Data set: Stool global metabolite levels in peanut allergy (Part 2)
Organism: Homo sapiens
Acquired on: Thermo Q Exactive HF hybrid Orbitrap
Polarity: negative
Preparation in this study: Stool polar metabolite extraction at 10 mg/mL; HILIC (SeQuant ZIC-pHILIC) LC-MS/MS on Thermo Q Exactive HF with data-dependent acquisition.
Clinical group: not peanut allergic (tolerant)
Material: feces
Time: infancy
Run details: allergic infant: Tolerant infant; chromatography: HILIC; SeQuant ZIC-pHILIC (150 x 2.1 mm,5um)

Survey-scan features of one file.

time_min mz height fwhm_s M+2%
2.40 100.9845 1.1e6 156 -
2.40 144.9746 6.9e5 150 -
2.40 166.0536 5.5e5 146 -
2.49 93.0335 3.7e5 162 -
2.56 94.9795 1.6e6 167 -
2.72 280.1244 1.2e6 12 -
2.72 300.1400 5.2e5 15 -
2.77 339.1997 1.0e6 14 -
2.77 287.1141 4.6e5 14 -
2.81 325.1843 6.3e6 13 3
2.81 248.1251 5.9e5 16 -
2.81 365.1637 3.1e5 13 48
2.81 309.1272 2.0e5 13 -
2.83 311.1687 1.2e7 15 3
2.83 297.1533 7.1e6 11 3
2.83 281.2486 3.5e6 15 1
2.83 308.1375 9.3e5 15 -
2.83 288.1219 7.4e5 18 -
2.83 497.2941 5.2e5 17 -
2.83 303.1088 2.8e5 18 -
2.83 241.1172 2.5e5 18 -
2.83 307.1295 2.4e5 16 -
2.83 499.3094 2.2e5 19 -
2.83 283.1374 2.0e5 12 -
2.86 279.2330 4.8e6 13 -
2.86 247.1353 5.7e5 18 -
2.86 255.2328 5.6e5 21 -
2.86 295.1116 5.2e5 15 -
2.86 316.1346 3.8e5 21 -
2.86 283.2640 2.5e5 30 -
2.86 315.1270 2.3e5 17 -
2.86 295.1371 2.2e5 8 -
2.86 495.2782 2.2e5 14 -
2.88 279.6142 1.7e6 16 -
2.88 309.2070 9.2e5 16 -
2.88 513.2890 7.4e5 18 -
2.88 277.2172 6.5e5 12 -
2.88 296.1192 3.9e5 20 -
2.88 293.2127 3.9e5 12 -
2.88 253.2171 2.7e5 16 -
2.88 395.1896 2.2e5 13 -
2.91 299.2589 6.4e6 16 -
2.91 227.2012 1.2e6 14 -
2.91 297.3371 6.8e5 18 -
2.91 397.2051 5.8e5 16 -
2.94 297.2435 9.7e7 14 1
2.94 295.2280 6.9e6 16 -
2.94 515.3046 2.2e6 18 4
2.94 257.1757 1.4e6 14 -
2.94 199.1182 7.4e5 11 -
2.94 347.2225 5.9e5 16 -
2.94 411.1844 5.6e5 12 -
2.94 239.0751 5.0e5 15 -
2.94 239.1196 5.0e5 14 -
2.94 426.1956 2.5e5 14 -
2.97 199.1699 8.0e7 15 -
2.97 254.6228 2.2e6 15 -
2.97 299.2015 1.4e6 15 2
2.97 311.2226 1.3e6 16 -
2.97 240.1274 8.0e5 14 -
2.97 293.1759 4.2e5 13 -
2.97 241.1806 2.9e5 13 -
2.97 369.1736 2.4e5 14 -
2.97 275.1941 2.4e5 21 -
2.97 325.2382 2.3e5 14 -
3.00 226.1119 4.4e7 16 -
3.00 238.0773 9.8e6 15 -
3.00 453.2316 2.3e6 15 3
3.00 383.1534 1.4e6 13 -
3.00 413.2003 1.0e6 13 -
3.00 239.0850 8.5e5 16 -
3.00 199.2209 7.1e5 15 -
3.00 199.1203 6.3e5 11 -
3.00 240.1727 3.3e5 20 -
3.00 297.1275 2.5e5 19 -
3.00 266.1885 2.3e5 16 -
3.00 253.1806 2.2e5 22 -
3.03 171.1383 1.7e7 11 -
3.03 345.2104 3.0e6 15 4
3.03 315.2539 2.9e6 13 -
3.03 319.1912 2.6e6 13 -
3.03 313.2383 2.2e6 13 -
3.03 233.1197 1.7e6 15 -
3.03 227.1099 1.5e6 16 -
3.03 225.1042 1.4e6 18 -
3.03 215.1650 6.4e5 15 -
3.03 213.0857 6.4e5 15 -
3.03 254.1251 6.3e5 17 -
3.03 427.1791 5.1e5 16 -
3.03 239.1650 4.8e5 17 -
3.03 271.2277 3.6e5 15 -
3.03 529.2843 3.4e5 16 -
3.03 185.1543 2.7e5 13 -
3.03 363.2178 2.4e5 16 -
3.07 227.1196 4.2e6 15 -
3.07 255.1329 2.0e6 16 -
3.07 261.1782 5.0e5 23 -
3.07 429.1951 4.6e5 24 -
3.07 226.1732 4.0e5 11 -
3.07 252.1730 3.5e5 23 -
3.07 269.1756 3.3e5 44 -
3.07 238.1570 3.2e5 30 -
3.07 232.1120 3.1e5 15 -
3.07 262.1228 2.8e5 32 -
3.07 298.1449 2.6e5 16 -
3.07 226.0490 2.5e5 18 -
3.07 224.0964 2.0e5 16 -
3.10 335.1863 2.0e6 13 -
3.10 531.2997 5.8e5 18 -
3.10 305.1758 2.7e5 11 -
3.10 262.1862 2.6e5 25 -
3.10 256.1407 2.3e5 21 -
3.10 187.1335 2.2e5 13 -
3.13 157.1228 9.7e5 14 -
3.13 443.1741 7.9e5 14 -
3.13 637.3439 7.8e5 15 9
3.15 245.0670 1.2e6 15 -
3.15 385.1689 5.1e5 23 -
3.15 331.2487 3.0e5 17 -
3.15 270.1204 2.7e5 15 -
3.15 259.1914 2.7e5 15 -
3.18 213.1040 2.9e6 13 -
3.18 305.1183 9.9e5 18 -
3.18 100.9846 2.4e5 34 -
3.18 165.0402 2.3e5 13 -
3.18 225.1495 2.3e5 28 -
3.18 427.2158 2.0e5 18 -
3.21 233.1017 5.4e6 16 -
3.24 143.1069 2.6e6 10 -
3.24 245.9358 6.4e5 13 -
3.24 368.0685 2.6e5 20 -
3.27 389.2702 2.3e7 16 -
3.27 277.1445 9.1e5 13 -
3.27 263.1303 8.9e5 24 -
3.27 329.2333 8.3e5 18 -
3.27 247.1625 6.9e5 30 -
3.27 287.6116 6.0e5 16 -
3.27 248.1703 4.9e5 26 -
3.27 252.5724 4.4e5 11 -
3.27 447.3116 4.1e5 20 -
3.27 563.3069 3.7e5 17 -
3.27 232.0937 3.0e5 17 -
3.27 254.5738 2.1e5 15 -
3.29 281.1499 1.7e6 18 -
3.29 211.1449 5.3e5 13 -
3.29 212.0960 4.3e5 11 -
3.32 501.2916 3.4e5 13 -
3.32 467.2105 2.4e5 20 -
3.35 247.0726 7.6e5 14 -
3.35 288.6194 5.5e5 15 -
3.35 457.2657 4.4e5 10 -
3.35 260.1705 4.2e5 32 -
3.35 264.1383 4.1e5 28 -
3.35 403.2702 3.9e5 12 -
3.35 512.2683 3.5e5 12 -
3.35 277.1553 3.2e5 12 -
3.35 280.1420 3.1e5 15 -
3.35 224.1415 2.2e5 17 -
3.35 361.2057 2.2e5 20 -
3.35 255.1149 2.2e5 20 -
3.35 461.2898 2.0e5 17 -
3.37 246.0748 1.2e7 14 -
3.37 293.1401 2.6e6 16 -
3.37 449.3271 2.3e6 14 -
3.37 224.0616 1.6e6 12 -
3.37 445.1898 8.6e5 16 -
3.37 413.2394 6.1e5 11 -
3.37 262.6202 5.4e5 15 -
3.37 403.2493 4.2e5 16 -
3.37 391.7876 4.0e5 11 -
3.37 222.0800 3.4e5 7 -
3.37 106.0399 2.6e5 15 -
3.37 187.0065 2.2e5 10 -
3.37 497.3487 2.1e5 20 -
3.40 294.1480 5.9e6 13 -
3.40 253.0644 3.3e6 11 -
3.40 783.5773 2.6e6 11 15
3.40 295.1557 1.8e6 11 -
3.40 391.1447 1.7e6 15 -
3.40 589.3033 1.2e6 13 -
3.40 129.0912 1.0e6 11 -
3.40 587.2873 9.0e5 13 -
3.40 391.4216 8.0e5 15 -
3.40 93.0334 4.7e5 13 -
3.40 255.1599 4.4e5 34 -
3.40 475.2673 3.8e5 11 -
3.40 234.0440 3.7e5 9 -
3.40 194.9881 3.6e5 9 -
3.40 591.3194 3.3e5 11 -
3.40 254.0623 3.3e5 11 -
3.44 391.2857 2.4e8 13 3
3.44 199.0759 1.5e7 11 -
3.44 231.0513 1.1e7 13 -
3.44 437.2902 1.1e6 13 8
3.44 247.0825 1.1e6 11 -
3.44 232.0492 7.0e5 11 -
3.44 171.1020 6.9e5 15 -
3.44 463.3063 4.7e5 16 -
3.44 369.2127 4.6e5 13 -
3.44 234.1736 4.0e5 8 -
